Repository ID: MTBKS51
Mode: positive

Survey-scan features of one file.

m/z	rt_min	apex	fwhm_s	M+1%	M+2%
145.931	0.11	3.4e1	9	-	-
186.957	0.19	4.7e1	26	-	-
130.967	0.25	6.7e1	36	-	-
143.960	0.28	4.0e1	10	-	-
117.936	0.32	3.6e1	5	-	-
117.935	0.39	4.2e1	19	-	-
118.942	0.40	3.8e1	16	-	-
145.932	0.41	4.1e1	16	-	-
102.016	0.42	3.3e1	5	-	-
143.962	0.44	4.1e1	21	-	-
186.960	0.52	3.9e1	6	-	-
118.944	0.61	3.3e1	16	-	-
135.947	0.63	3.3e1	29	-	-
112.112	0.67	5.5e1	3	13	-
145.930	0.67	3.8e1	7	-	-
129.139	0.69	6.7e1	5	-	-
184.961	0.71	1.0e2	3	-	-
442.880	0.71	9.4e1	3	-	-
100.026	0.71	6.8e1	4	-	-
400.908	0.71	6.5e1	3	-	-
222.909	0.71	6.2e1	3	-	-
296.943	0.71	5.0e1	3	-	-
269.946	0.71	4.5e1	4	-	-
558.847	0.71	4.4e1	3	-	-
130.017	0.71	3.9e1	3	-	-
268.949	0.72	1.2e2	4	-	-
656.857	0.72	1.1e2	3	43	39
201.976	0.72	1.1e2	3	-	-
410.925	0.72	9.1e1	3	-	-
654.864	0.72	8.7e1	3	-	-
428.895	0.72	8.4e1	3	-	-
183.965	0.72	8.4e1	4	-	-
556.858	0.72	7.9e1	3	-	-
383.927	0.72	7.6e1	3	-	-
265.931	0.72	7.4e1	3	-	-
542.879	0.72	7.4e1	3	49	-
427.901	0.72	7.3e1	3	-	-
224.907	0.72	7.2e1	3	-	-
328.897	0.72	7.2e1	3	-	-
412.924	0.72	7.0e1	4	-	-
670.833	0.72	6.9e1	3	68	-
413.874	0.72	6.7e1	3	-	-
216.949	0.72	6.6e1	3	-	-
270.948	0.72	6.6e1	4	-	-
123.041	0.72	6.1e1	4	-	-
267.927	0.72	5.8e1	3	-	-
314.922	0.72	5.6e1	3	-	-
105.003	0.72	5.2e1	2	-	-
110.267	0.72	4.7e1	3	-	-
672.843	0.72	4.5e1	3	-	-
255.942	0.72	4.4e1	4	-	-
572.832	0.72	4.1e1	3	-	-
443.874	0.72	3.8e1	3	-	-
673.824	0.72	3.3e1	3	-	-
297.943	0.72	3.2e1	4	-	-
312.918	0.73	1.2e2	3	-	-
202.972	0.73	1.2e2	3	-	-
214.918	0.73	1.1e2	4	-	-
263.935	0.73	1.0e2	3	-	-
149.955	0.73	9.3e1	3	-	-
540.880	0.73	8.0e1	4	-	-
239.969	0.73	6.0e1	3	-	-
151.953	0.73	5.2e1	4	-	-
466.862	0.73	4.3e1	2	-	-
226.988	0.73	3.8e1	4	-	-
298.939	0.73	3.2e1	4	-	-
152.040	0.73	3.1e1	4	-	-
444.875	0.74	5.0e1	3	-	-
415.873	0.74	3.2e1	3	-	-
526.758	0.78	8.9e1	2	-	-
1262.366	0.79	8.8e1	2	-	-
1091.459	0.79	8.1e1	3	-	-
1122.439	0.80	1.2e2	2	-	-
920.541	0.80	8.6e1	3	-	-
1286.336	0.80	7.3e1	2	-	-
133.062	0.84	8.4e1	4	-	-
376.799	0.84	6.4e1	3	-	-
174.895	0.85	1.2e2	5	-	-
105.112	0.85	1.1e2	4	-	-
104.358	0.85	9.4e1	2	-	-
184.073	0.85	8.4e1	4	-	-
102.055	0.86	1.0e2	3	-	-
149.068	0.86	6.1e1	4	-	-
642.967	0.86	4.2e1	4	-	-
605.010	0.89	4.0e1	3	-	-
191.103	0.91	1.0e2	4	-	-
379.058	0.91	3.3e1	6	-	-
263.087	0.93	1.1e2	6	-	-
885.245	0.93	1.1e2	2	-	-
475.173	0.93	1.0e2	3	-	-
427.098	0.93	9.5e1	3	-	-
1227.374	0.93	8.2e1	2	-	-
491.184	0.93	6.1e1	2	-	-
157.018	0.93	5.9e1	3	-	-
189.039	0.93	5.6e1	6	-	-
432.169	0.93	3.3e1	4	-	-
365.097	0.94	1.2e2	3	-	-
837.132	0.94	1.1e2	3	-	-
448.163	0.94	1.1e2	3	-	-
337.090	0.94	9.7e1	3	-	-
545.129	0.94	8.9e1	3	-	-
182.032	0.94	8.1e1	2	-	-
289.095	0.94	7.6e1	5	-	-
377.047	0.94	6.0e1	2	-	-
335.070	0.94	5.3e1	5	-	-
264.025	0.94	4.9e1	5	-	-
143.034	0.94	4.3e1	6	-	-
477.160	0.94	4.2e1	2	-	-
134.045	0.94	4.1e1	3	-	-
249.038	0.94	3.8e1	4	-	-
308.094	0.94	3.5e1	4	-	-
198.088	0.94	3.1e1	2	-	-
282.048	0.95	7.4e1	4	-	-
495.019	0.95	5.3e1	9	-	-
519.004	0.96	3.1e1	5	-	-
499.943	0.96	3.0e1	4	-	-
130.086	0.96	1.1e2	3	-	-
641.081	0.96	3.1e1	4	-	-
265.016	0.97	6.2e1	7	-	-
778.068	0.99	6.9e1	6	-	-
118.086	1.00	1.2e2	5	-	-
460.203	1.00	6.2e1	4	-	-
230.990	1.01	5.5e1	11	-	-
397.999	1.01	5.7e1	4	-	-
133.059	1.02	3.2e1	6	-	-
437.951	1.03	6.9e1	8	-	-
756.078	1.05	9.9e1	7	43	35
620.003	1.06	5.1e1	13	-	-
263.085	1.07	4.0e1	5	-	-
113.965	1.08	4.9e1	9	-	-
319.044	1.12	6.8e1	23	-	-
263.089	1.12	3.2e1	10	-	-
230.994	1.13	3.9e1	8	-	-
757.051	1.13	3.2e1	8	-	-
280.082	1.15	1.1e2	4	-	-
693.041	1.15	6.1e1	15	-	-
543.127	1.15	3.3e1	4	-	-
320.040	1.16	8.6e1	23	-	-
677.076	1.17	7.4e1	14	-	-
304.042	1.17	6.6e1	12	-	-
707.079	1.17	4.7e1	7	-	-
812.962	1.17	3.3e1	13	-	-
705.081	1.18	9.7e1	9	-	-
437.951	1.18	4.1e1	6	-	-
576.008	1.18	3.8e1	4	-	-
415.965	1.18	3.8e1	9	-	-
707.094	1.18	3.4e1	5	32	-
113.964	1.18	5.7e1	25	-	-
162.022	1.18	3.9e1	4	-	-
310.092	1.19	9.9e1	4	-	-
340.079	1.20	4.1e1	7	-	-
335.000	1.21	4.3e1	11	-	-
706.083	1.22	3.6e1	9	-	-
413.962	1.26	5.7e1	8	-	-
412.954	1.27	3.4e1	2	-	-
356.154	1.30	6.4e1	2	-	-
162.076	1.30	4.6e1	3	-	-
652.031	1.30	4.5e1	6	-	-
515.078	1.30	4.2e1	3	-	-
663.074	1.30	4.2e1	13	-	-
115.039	1.30	3.9e1	6	-	-
189.042	1.30	3.4e1	5	-	-
348.067	1.31	1.2e2	2	-	-
277.031	1.31	7.3e1	4	-	-
233.060	1.33	3.7e1	11	-	-
162.025	1.33	3.2e1	4	-	-
360.041	1.34	7.1e1	16	-	-
639.119	1.34	6.8e1	19	-	-
677.088	1.34	6.7e1	6	-	-
435.949	1.34	5.4e1	5	-	-
340.081	1.34	3.8e1	7	-	-
281.085	1.34	3.7e1	6	-	-
693.035	1.34	5.4e1	4	-	-
677.080	1.35	6.6e1	7	-	-
435.956	1.35	4.7e1	5	-	-
692.032	1.35	3.7e1	6	-	-
287.969	1.36	5.2e1	15	-	-
790.030	1.36	3.0e1	5	-	-
158.962	1.37	5.0e1	12	-	-
335.005	1.37	4.0e1	20	-	-
415.960	1.40	4.1e1	5	-	-
104.054	1.42	3.5e1	7	-	-
346.047	1.44	4.4e1	7	-	-
340.082	1.45	9.3e1	7	-	-
133.032	1.45	7.9e1	7	-	-
1080.077	1.45	7.6e1	7	-	-
277.029	1.45	5.0e1	6	-	-
816.170	1.45	3.8e1	6	37	-
141.959	1.46	8.6e1	33	-	-
311.096	1.46	6.0e1	3	-	-
478.028	1.46	4.3e1	7	-	-
308.518	1.47	7.0e1	5	-	-
1081.087	1.47	3.7e1	5	105	55
290.080	1.47	3.4e1	4	-	-
721.048	1.48	7.3e1	9	-	-
667.129	1.48	6.4e1	10	-	-
1081.075	1.48	4.5e1	8	86	45
917.192	1.48	3.6e1	4	44	-
162.022	1.49	9.6e1	8	-	-
1079.087	1.49	5.2e1	8	-	-
